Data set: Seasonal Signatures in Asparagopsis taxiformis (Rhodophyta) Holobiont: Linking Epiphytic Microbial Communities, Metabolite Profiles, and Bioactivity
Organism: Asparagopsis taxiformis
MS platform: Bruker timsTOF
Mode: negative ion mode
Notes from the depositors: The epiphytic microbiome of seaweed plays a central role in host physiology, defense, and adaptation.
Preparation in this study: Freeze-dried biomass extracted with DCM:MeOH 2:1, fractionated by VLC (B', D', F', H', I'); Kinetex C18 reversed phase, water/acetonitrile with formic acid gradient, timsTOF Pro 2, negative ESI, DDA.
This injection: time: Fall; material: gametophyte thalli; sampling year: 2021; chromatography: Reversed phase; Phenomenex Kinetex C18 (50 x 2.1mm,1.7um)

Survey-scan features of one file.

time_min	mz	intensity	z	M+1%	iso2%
0.25	143.9158	1.4e3	-	-	-
0.27	204.9706	1.2e3	-	-	-
0.28	140.9783	1.3e3	-	-	-
0.50	120.0665	1.9e3	-	-	-
0.50	312.8229	1.8e3	-	-	-
0.53	158.9348	1.7e3	-	-	-
0.53	270.9434	1.7e3	-	-	-
0.57	239.0777	2.1e3	-	-	-
0.57	162.9601	1.9e3	-	-	-
0.58	174.9928	1.6e3	-	-	-
0.63	144.9647	1.3e3	-	-	-
0.67	444.6433	1.5e3	-	-	-
0.72	434.8441	1.8e3	-	-	-
0.75	130.9985	2.0e3	-	-	-
0.75	135.0301	1.2e3	-	-	-
0.77	262.9075	1.3e3	-	-	-
0.79	346.8474	1.2e3	-	-	-
0.81	718.3127	1.2e3	-	-	-
0.82	264.9083	1.6e3	-	-	-
0.82	500.8147	1.5e3	-	-	-
0.82	213.0520	1.3e3	-	-	-
0.84	440.8602	1.8e3	-	-	-
0.86	204.9132	1.6e3	-	-	-
0.87	350.8707	1.5e3	-	-	-
0.89	260.8415	1.7e3	-	-	-
0.91	306.8974	1.3e3	-	-	-
0.93	256.8455	2.0e3	-	-	-
0.96	310.8779	1.2e3	-	-	-
1.10	117.9287	1.9e3	-	-	-
1.10	204.9135	1.4e3	-	-	-
1.10	246.9300	1.1e3	-	-	-
1.17	204.9708	1.4e3	-	-	-
1.23	142.9962	1.5e3	-	-	-
1.25	262.9073	1.1e3	-	-	-
1.32	350.8701	1.3e3	-	-	-
1.51	198.9543	1.3e3	-	-	-
1.61	308.8847	1.2e3	-	-	-
1.68	235.9053	2.0e3	-	-	-
1.80	388.8346	1.6e3	-	-	-
1.82	174.9926	2.0e3	-	-	-
